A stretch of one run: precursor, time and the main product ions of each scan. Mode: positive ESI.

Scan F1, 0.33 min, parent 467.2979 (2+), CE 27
Large	77.307,80.054,89.059,124.080,133.085,173.496,173.505,177.111
Small	255.363,262.921,407.789,414.210,514.538,761.540

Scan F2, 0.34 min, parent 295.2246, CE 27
Large	81.069,81.934,90.976,95.085,107.085,119.085,133.100,135.116,161.132,164.919,214.169,266.892

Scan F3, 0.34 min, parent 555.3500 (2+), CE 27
Large	89.059,102.067,133.085,152.443,155.098,173.495,173.503,177.111,263.303,303.069,405.900,408.056,711.171,829.207

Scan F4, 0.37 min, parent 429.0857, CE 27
Large	91.057,102.958,156.947,167.054,178.039,208.805,359.026

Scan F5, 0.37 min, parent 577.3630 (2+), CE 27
Large	89.059,133.085,173.499,177.110,226.950,288.920,406.275
Small	108.425,110.951,221.137,406.148,406.306,563.205,656.861

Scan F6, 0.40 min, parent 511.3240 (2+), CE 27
Large	89.059,133.085,173.495,173.504,177.111,199.124
Small	87.044,259.511,316.869,406.069,508.780,831.433,890.507,915.867

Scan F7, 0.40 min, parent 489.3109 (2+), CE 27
Large	80.054,80.947,87.043,89.059,90.976,124.080,133.085,155.098,158.963,173.498,177.111,216.921,226.950
Small	407.753

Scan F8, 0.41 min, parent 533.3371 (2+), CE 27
Large	89.059,133.085,173.498,177.111,221.137,396.817
Small	102.067,168.229,190.876,216.759,228.121,246.273,518.970,654.830

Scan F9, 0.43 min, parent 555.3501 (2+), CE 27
Large	89.059,110.488,133.085,155.098,173.502,221.138,350.892,427.378,481.877,602.111,624.058,668.508,699.278,727.277

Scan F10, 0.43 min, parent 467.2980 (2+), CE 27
Large	80.054,89.059,124.080,133.085,173.495,173.504,177.111
Small	95.788,102.067,189.153,208.588,302.109,325.535,424.719

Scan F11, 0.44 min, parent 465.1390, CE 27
Large	360.026,361.023,362.023,432.086
Small	91.057,148.826,148.835,148.845,148.855,149.044,167.055,328.832,343.013,344.016

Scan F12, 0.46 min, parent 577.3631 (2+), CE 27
Large	89.059,133.085,173.501,177.111,612.648
Small	84.150,84.998,120.375,193.654,322.969,406.733,561.357,642.628,660.517

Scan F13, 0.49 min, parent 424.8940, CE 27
Large	90.976,220.933,288.919
Small	86.960

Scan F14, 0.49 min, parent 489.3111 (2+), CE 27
Large	80.054,89.059,90.976,133.085,158.963,173.500,177.112,216.921,221.137,226.950
Small	80.948,102.067,133.175,161.334

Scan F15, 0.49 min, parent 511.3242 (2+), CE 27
Large	89.059,133.085,148.825,148.835,148.846,148.856,173.496,173.504,177.111,671.760
Small	92.828,129.293,148.866,410.243

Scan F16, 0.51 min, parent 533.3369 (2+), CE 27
Large	89.059,133.085,173.498,177.111,405.602
Small	75.032,82.642,116.646,124.080,155.098,232.155,391.580,396.819,841.380

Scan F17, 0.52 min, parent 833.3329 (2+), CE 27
Large	173.497,223.253,288.921,291.354,356.910,360.820,397.167,406.830,517.852,731.707,807.019,1350.436,1365.580,1440.766

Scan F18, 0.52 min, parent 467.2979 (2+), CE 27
Large	89.059,133.085,173.499,177.111,408.266
Small	83.927,109.220,111.380,117.945,163.391,171.829,204.186,205.290,299.995

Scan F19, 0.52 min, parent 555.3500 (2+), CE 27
Large	87.043,89.059,102.067,133.085,148.819,148.827,148.838,148.848,148.858,173.502,177.111,184.545,221.137,285.076

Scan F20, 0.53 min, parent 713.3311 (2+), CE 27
Large	148.823,148.832,148.844,148.854,151.224,173.498,208.849,300.153,480.677,592.270,593.788,954.713,994.205,1004.252

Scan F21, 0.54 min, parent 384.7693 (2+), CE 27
Large	102.091,173.498,384.769,585.371
Small	116.070,123.116,137.045,173.091,202.106,234.176,284.184,286.138,287.141,334.726

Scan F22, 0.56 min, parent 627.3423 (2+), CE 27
Large	271.138,289.149,325.185,396.221,467.257,485.268,538.294
Small	169.132,197.127,240.132,272.121,311.205,339.200,627.342

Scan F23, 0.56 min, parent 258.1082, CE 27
Large	104.107
Small	86.096,124.999,184.072,258.108

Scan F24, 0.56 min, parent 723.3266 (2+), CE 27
Large	422.200,438.267,481.311,509.305,553.258,723.325
Small	173.501,215.137,286.137,325.185,396.221,410.275,464.283,491.295

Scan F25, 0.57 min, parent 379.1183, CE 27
Large	379.118
Small	89.059,99.108,101.107,116.070,128.069,133.085,217.067,233.977,243.087,244.124,245.092,245.844,376.095

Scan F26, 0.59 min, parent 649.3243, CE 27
Large	89.059,112.036,115.936,133.085,148.828,148.839,148.850,148.861,155.080,222.987,478.446,593.192,649.325
Small	518.549

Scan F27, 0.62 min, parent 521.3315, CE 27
Large	78.062,89.059,118.085,133.085,156.041,181.038,185.100,222.987,230.146,243.995,314.126,367.196,433.305,485.356

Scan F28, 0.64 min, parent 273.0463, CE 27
Large	156.041
Small	118.086,130.062,156.148,213.122

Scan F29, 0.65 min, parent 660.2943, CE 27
Large	101.870,127.086,189.086,221.233,222.986,241.996,325.148,336.153,444.221,472.215
Small	112.895,116.070,257.126,543.464

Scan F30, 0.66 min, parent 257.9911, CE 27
Large	104.107
Small	86.096,124.999,184.072

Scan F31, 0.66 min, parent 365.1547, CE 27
Large	365.155
Small	84.080,94.929,120.080,154.038,167.218,203.051,222.987,226.029,350.907

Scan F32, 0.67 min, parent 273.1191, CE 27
Large	156.041
Small	84.080,85.076,112.052,118.086,130.062,156.148,213.122

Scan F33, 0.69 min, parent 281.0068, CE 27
Large	110.071,122.071,123.078
Small	81.044,84.080,87.043,112.895,120.080,136.074,160.041,162.089,165.076,172.041,281.007

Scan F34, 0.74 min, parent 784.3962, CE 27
Large	784.395
Small	98.925,133.085,166.125,184.072,467.222,481.162

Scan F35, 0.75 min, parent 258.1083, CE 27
Large	104.106
Small	86.096,124.999,184.072,258.108

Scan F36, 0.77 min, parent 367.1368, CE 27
Large	104.106,184.072
Small	86.096,198.088

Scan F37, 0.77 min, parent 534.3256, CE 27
Large	338.253,463.267
Small	104.106,118.085,126.021,184.072,206.054,208.062,222.027,320.243,337.250,462.264,481.277,499.288

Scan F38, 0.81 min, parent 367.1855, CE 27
Large	104.106,184.072
Small	86.096,198.088,367.185

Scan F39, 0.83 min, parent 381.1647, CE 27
Large	84.080,97.132,130.049,148.852,149.851,184.072,283.316,381.165

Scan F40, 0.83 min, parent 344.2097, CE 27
Large	344.210
Small	81.069,89.059,93.069,95.085,97.064,99.080,107.085,109.064,113.059,119.085,121.100,273.183,291.194

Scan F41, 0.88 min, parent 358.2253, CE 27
Large	358.225
Small	184.072

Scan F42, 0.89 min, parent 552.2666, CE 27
Large	184.072
Small	86.096,104.106,162.955,166.085,206.054,222.028,516.305,534.315

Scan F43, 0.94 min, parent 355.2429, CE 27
Large	355.243
Small	81.069,84.080,95.085,97.064,111.080,119.048,121.100,149.095,200.039,200.863,216.193,273.897,317.818

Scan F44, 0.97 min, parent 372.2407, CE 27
Large	372.241
Small	200.200,319.240,337.250,354.332,356.211

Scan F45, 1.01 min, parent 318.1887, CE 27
Large	256.262
Small	88.075,90.054,99.007,102.091,113.059,300.287

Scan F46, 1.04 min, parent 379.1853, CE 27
Large	89.059,125.939,130.049,135.116,144.900,147.075,166.958,263.209,361.282,379.184

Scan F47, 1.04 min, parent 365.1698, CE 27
Large	84.080,107.021,132.157,171.137,233.014,238.756,244.203,250.214,265.874,272.317,348.286,360.673

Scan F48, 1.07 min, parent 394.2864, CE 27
Large	377.260
Small	376.256

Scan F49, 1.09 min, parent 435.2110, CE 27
Large	435.210
Small	118.085,119.085,120.088,263.011

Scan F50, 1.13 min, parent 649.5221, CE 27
Large	274.272

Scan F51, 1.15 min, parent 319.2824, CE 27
Large	257.265
Small	85.101,88.075,89.079,102.091,103.075,103.094,256.262,301.291

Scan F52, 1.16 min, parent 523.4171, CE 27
Large	80.918,96.078,145.121,157.998,254.932,407.068,478.723,507.502,513.022

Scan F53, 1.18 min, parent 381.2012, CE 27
Large	84.108,85.059,88.027,98.105,129.065,130.049,142.025,240.230,269.173,323.243,337.917

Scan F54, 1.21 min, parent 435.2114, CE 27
Large	435.208
Small	95.085,195.027,279.332,341.108

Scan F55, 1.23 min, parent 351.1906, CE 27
Large	84.080,93.069,95.085,119.085,121.100,135.116,147.116,151.046,152.031,169.057,241.193,259.204,333.170,334.198

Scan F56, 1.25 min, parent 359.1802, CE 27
Large	359.181
Small	79.054,81.069,91.054,93.069,95.085,105.069,117.069,119.085,121.100,131.084,148.839,148.850,281.293

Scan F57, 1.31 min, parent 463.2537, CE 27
Large	359.026,360.026,463.253
Small	91.057,149.044,150.043,167.054,225.041,325.986,341.016,342.016,360.219,378.229,430.086

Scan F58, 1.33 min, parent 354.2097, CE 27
Large	97.100,103.075,109.100,127.970,127.976,139.122,232.202,238.114,285.747,294.241,299.158,351.215
Small	86.883,145.994

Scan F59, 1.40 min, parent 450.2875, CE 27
Large	450.287
Small	87.043,89.056,123.116,158.080,175.147,211.147,215.177,229.193,309.240,321.256,339.266,414.297,432.314

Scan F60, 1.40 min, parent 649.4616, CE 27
Large	335.217,337.232
Small	336.220

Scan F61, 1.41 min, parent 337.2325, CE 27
Large	337.232
Small	337.185,337.194,337.281

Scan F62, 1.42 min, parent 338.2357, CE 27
Large	338.236
Small	179.142,222.184,240.194,320.256

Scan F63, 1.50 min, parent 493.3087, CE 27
Large	184.072,185.076
Small	86.096,104.106,124.999,357.199,475.298,493.311

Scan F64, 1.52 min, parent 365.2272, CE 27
Large	365.226
Small	77.044,89.946,169.058,182.099,185.041,202.816,239.124,274.167,305.228

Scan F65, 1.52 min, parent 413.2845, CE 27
Large	413.285
Small	148.930,247.834,322.082,407.500

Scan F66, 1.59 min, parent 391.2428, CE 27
Large	391.243
Small	149.022,285.296,317.206,329.322

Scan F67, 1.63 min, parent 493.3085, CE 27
Large	184.072,185.076
Small	86.096,104.106,105.110,124.999,310.245,357.145,475.298,493.309

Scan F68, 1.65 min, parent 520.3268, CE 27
Large	184.072,185.076,186.076
Small	86.096,104.106,124.999,335.256,502.317,520.327

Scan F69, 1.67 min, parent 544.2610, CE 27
Large	184.072,207.997,337.271
Small	81.069,86.096,95.085,110.021,120.965,185.076,186.076,359.254,439.219,457.229,544.260

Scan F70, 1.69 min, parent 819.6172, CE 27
Large	184.072
Small	86.096,124.999,500.310,518.320

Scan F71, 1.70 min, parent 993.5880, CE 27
Large	184.072
Small	86.096,124.999,500.310,518.321

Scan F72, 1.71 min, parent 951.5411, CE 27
Large	335.255
Small	95.085,476.273

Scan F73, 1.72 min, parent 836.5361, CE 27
Large	146.981,481.229,540.302
Small	86.096,104.106,335.256,357.237,520.237

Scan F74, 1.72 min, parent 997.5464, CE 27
Large	335.255
Small	81.069,95.085,109.100,184.072,304.261,337.271,522.248

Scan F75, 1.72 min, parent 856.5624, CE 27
Large	146.981,481.229,540.302
Small	86.096,104.106,335.256,357.237,482.232,483.235,541.305,542.308

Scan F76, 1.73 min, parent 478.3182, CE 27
Large	306.277,478.318
Small	81.069,95.085,96.088,109.101,121.101,200.199,335.256,336.259,337.262

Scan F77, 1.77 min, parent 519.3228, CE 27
Large	184.072,185.075
Small	86.096,104.107,124.999,501.314,519.325

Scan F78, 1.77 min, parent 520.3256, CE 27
Large	184.072,185.076,186.076
Small	86.096,104.106,105.110,124.999,335.256,459.185,502.316,520.327

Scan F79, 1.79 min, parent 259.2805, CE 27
Large	259.281
Small	85.101,86.104,241.270

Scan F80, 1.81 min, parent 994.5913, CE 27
Large	184.072
Small	86.096,104.106,124.999,185.076,258.108,481.230,500.309,501.313,518.320,519.324,520.239,540.302

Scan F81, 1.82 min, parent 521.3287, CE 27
Large	104.106,184.072,185.076,186.076
Small	86.096,87.099,105.110,167.979,187.080,336.259,337.272,460.188,503.320,521.330

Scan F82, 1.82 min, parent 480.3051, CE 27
Large	184.072
Small	86.096,104.106,462.294

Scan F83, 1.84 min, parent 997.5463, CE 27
Large	335.256
Small	81.069,81.910,95.085,109.101,184.072,216.062,261.219,304.261,337.271,458.263,476.272,521.241,824.488

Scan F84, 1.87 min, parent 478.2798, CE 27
Large	306.277,335.256,337.262
Small	200.199,336.259

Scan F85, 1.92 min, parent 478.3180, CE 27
Large	478.318
Small	200.199,306.277,335.256,336.259,337.261

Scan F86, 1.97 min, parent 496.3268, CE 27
Large	184.072,185.076,186.076
Small	86.096,104.106,124.999,311.256,478.316,496.328

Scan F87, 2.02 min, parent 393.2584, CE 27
Large	393.258
Small	376.257

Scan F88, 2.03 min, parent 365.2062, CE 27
Large	191.103,203.051,209.114,212.860,216.949,235.129,277.140,306.113,347.255,362.384

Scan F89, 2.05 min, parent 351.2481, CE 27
Large	351.248
Small	153.088

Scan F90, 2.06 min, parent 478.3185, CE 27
Large	478.318
Small	81.069,93.069,95.085,109.100,200.199,306.277,335.255,336.259,337.261,342.208

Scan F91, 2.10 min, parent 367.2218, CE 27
Large	86.865,90.954,125.931,159.997,189.186,263.764,280.772

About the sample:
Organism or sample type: Helicoverpa armigera
Acquired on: Thermo Fusion Tribrid Orbitrap
Medium: artificial diet
Method: positive mode
Treatment: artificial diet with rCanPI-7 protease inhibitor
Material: whole larvae
Time: mid response (12-24 h)
Run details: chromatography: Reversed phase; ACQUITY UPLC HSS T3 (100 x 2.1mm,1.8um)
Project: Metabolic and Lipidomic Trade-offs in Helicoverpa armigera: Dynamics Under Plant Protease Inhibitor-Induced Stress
